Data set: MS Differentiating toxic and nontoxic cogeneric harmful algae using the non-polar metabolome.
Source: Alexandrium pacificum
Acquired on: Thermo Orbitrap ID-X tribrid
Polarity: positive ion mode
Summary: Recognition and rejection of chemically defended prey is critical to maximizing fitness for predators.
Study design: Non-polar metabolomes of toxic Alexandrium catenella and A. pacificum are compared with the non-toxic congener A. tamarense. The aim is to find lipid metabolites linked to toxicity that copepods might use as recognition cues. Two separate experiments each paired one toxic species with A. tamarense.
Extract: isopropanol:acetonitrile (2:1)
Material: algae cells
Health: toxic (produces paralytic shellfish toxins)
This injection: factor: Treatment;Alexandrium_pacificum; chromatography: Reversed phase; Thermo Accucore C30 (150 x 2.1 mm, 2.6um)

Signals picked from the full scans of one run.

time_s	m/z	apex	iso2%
127	463.339	6.5e5	-
127	333.279	6.3e5	-
127	519.366	6.3e5	-
127	600.411	6.0e5	-
127	735.498	1.8e6	-
127	429.319	1.5e6	-
127	730.543	1.4e6	-
127	630.511	9.2e5	-
127	698.520	6.1e5	-
128	424.363	2.3e6	-
128	426.394	1.7e6	-
128	385.292	1.4e6	-
128	930.579	1.3e6	-
128	774.515	9.1e5	-
128	774.558	8.3e5	-
128	544.421	7.8e5	-
128	447.345	7.4e5	-
128	658.489	7.2e5	-
128	477.355	7.0e5	-
128	616.442	7.0e5	-
128	475.339	6.7e5	-
128	452.395	6.3e5	-
128	535.397	6.1e5	-
129	468.441	2.3e6	-
129	398.363	1.9e6	-
129	380.337	1.7e6	-
129	482.457	1.6e6	-
129	542.442	1.4e6	-
129	363.311	1.2e6	-
129	548.301	1.2e6	-
129	618.379	1.1e6	-
129	672.505	6.3e5	-
129	363.326	6.2e5	-
129	848.585	2.1e6	-
129	730.531	1.6e6	-
129	834.533	1.0e6	-
129	319.284	1.0e6	-
129	586.468	9.1e5	-
129	531.274	8.7e5	-
129	628.478	8.3e5	-
130	835.529	3.3e6	21
130	686.505	3.3e6	13
130	744.505	2.8e6	-
130	353.305	2.4e6	-
130	830.574	2.3e6	22
130	732.484	2.1e6	-
130	411.347	2.1e6	-
130	311.237	1.8e6	-
130	853.540	1.5e6	-
130	1278.745	1.3e6	-
130	409.331	1.2e6	-
130	547.397	1.1e6	-
130	446.307	8.7e5	-
130	1055.622	8.6e5	-
130	755.521	7.4e5	-
130	393.336	7.0e5	-
130	590.351	6.9e5	-
130	847.588	6.8e5	-
130	544.384	6.8e5	-
130	336.311	6.7e5	-
130	571.342	6.4e5	-
130	756.525	6.2e5	-
130	642.479	4.1e6	-
130	718.468	3.5e6	14
130	637.306	2.2e6	-
130	433.329	1.2e6	-
130	405.298	1.2e6	-
130	440.410	1.1e6	-
130	453.394	8.3e5	-
130	558.436	7.7e5	-
130	628.442	6.9e5	-
130	524.431	6.2e5	-
130	700.536	6.1e5	-
131	738.426	4.5e6	8
131	383.316	1.4e6	-
131	312.363	1.2e6	-
131	642.458	1.1e6	-
131	409.379	1.0e6	-
131	510.364	8.6e5	-
131	848.558	7.6e5	-
131	352.321	7.1e5	-
131	603.408	6.9e5	-
131	746.563	6.5e5	-
131	980.558	2.2e6	-
131	428.373	2.1e6	-
131	425.363	1.5e6	-
131	570.473	1.3e6	-
131	496.436	1.2e6	-
131	598.468	1.0e6	-
131	568.457	9.9e5	-
131	702.536	8.3e5	-
131	559.382	8.1e5	-
131	365.305	6.9e5	-
131	656.473	6.3e5	-
131	347.294	6.1e5	-
132	554.426	4.1e6	-
132	435.394	3.7e6	-
132	609.198	1.8e6	-
132	656.452	1.8e6	25
132	353.389	1.7e6	-
132	658.510	1.7e6	-
132	556.457	1.3e6	-
132	626.499	9.8e5	-
132	528.462	9.5e5	-
132	804.532	8.6e5	-
132	826.545	8.2e5	-
132	584.416	4.4e6	-
132	510.400	2.1e6	-
132	669.256	1.2e6	-
132	962.547	1.1e6	-
132	516.389	1.0e6	-
132	758.472	8.8e5	-
132	964.563	7.8e5	-
132	615.404	7.3e5	-
132	760.505	7.1e5	-
132	726.552	6.7e5	-
132	173.448	6.7e5	-
132	910.604	6.3e5	-
132	538.447	6.2e5	-
132	515.355	6.1e5	-
132	844.557	6.0e5	-
133	356.316	2.6e6	-
133	466.374	1.8e6	-
133	614.484	1.7e6	-
133	868.509	1.7e6	-
133	279.232	1.5e6	-
133	981.561	1.4e6	-
133	348.203	1.4e6	-
133	482.420	1.3e6	-
133	339.289	1.0e6	-
133	1699.102	6.4e5	-
133	367.321	2.2e6	-
133	351.253	2.1e6	-
133	570.458	1.9e6	-
133	412.379	1.4e6	-
133	510.452	1.4e6	-
133	454.426	1.2e6	-
133	369.384	1.1e6	-
133	468.405	1.0e6	-
133	471.329	8.6e5	-
133	465.394	7.9e5	-
133	541.466	7.3e5	-
133	429.377	6.3e5	-
134	456.405	3.0e6	-
134	666.458	2.5e6	-
134	526.431	2.0e6	-
134	470.420	1.9e6	-
134	430.389	1.8e6	-
134	639.531	1.2e6	-
134	584.452	1.1e6	-
134	582.473	1.1e6	-
134	614.499	9.1e5	-
134	654.531	8.4e5	-
134	656.510	8.2e5	-
134	423.347	8.2e5	-
134	422.348	8.1e5	-
134	427.303	6.9e5	-
134	668.510	6.6e5	-
135	484.436	4.0e6	-
135	439.378	3.2e6	-
135	512.467	1.6e6	-
135	774.552	1.4e6	-
135	772.521	1.3e6	-
135	592.388	1.1e6	-
135	487.361	8.4e5	-
135	1729.149	6.6e5	-
135	442.389	2.8e6	-
135	482.405	2.8e6	-
135	526.483	1.9e6	-
135	680.473	1.7e6	-
135	540.462	1.6e6	-
135	461.360	1.5e6	-
135	882.609	1.4e6	-
135	500.431	1.4e6	-
135	542.478	1.2e6	-
135	868.557	1.2e6	-
135	556.363	1.2e6	-
135	514.447	9.4e5	-
135	572.452	8.6e5	-
135	756.456	7.4e5	-
136	438.379	2.8e6	28
136	554.478	1.4e6	-
136	816.490	1.2e6	-
136	443.334	1.2e6	-
136	896.588	1.1e6	-
136	612.483	1.1e6	-
136	596.489	9.8e5	-
136	472.400	9.0e5	-
136	556.494	8.1e5	-
136	628.515	8.1e5	-
136	397.237	7.9e5	-
136	600.483	7.7e5	-
136	495.404	6.7e5	-
136	736.479	6.3e5	-
136	479.409	6.3e5	-
136	469.389	6.2e5	-
136	381.420	3.2e6	-
136	524.467	1.2e6	-
136	676.500	7.9e5	-
136	893.559	6.3e5	-
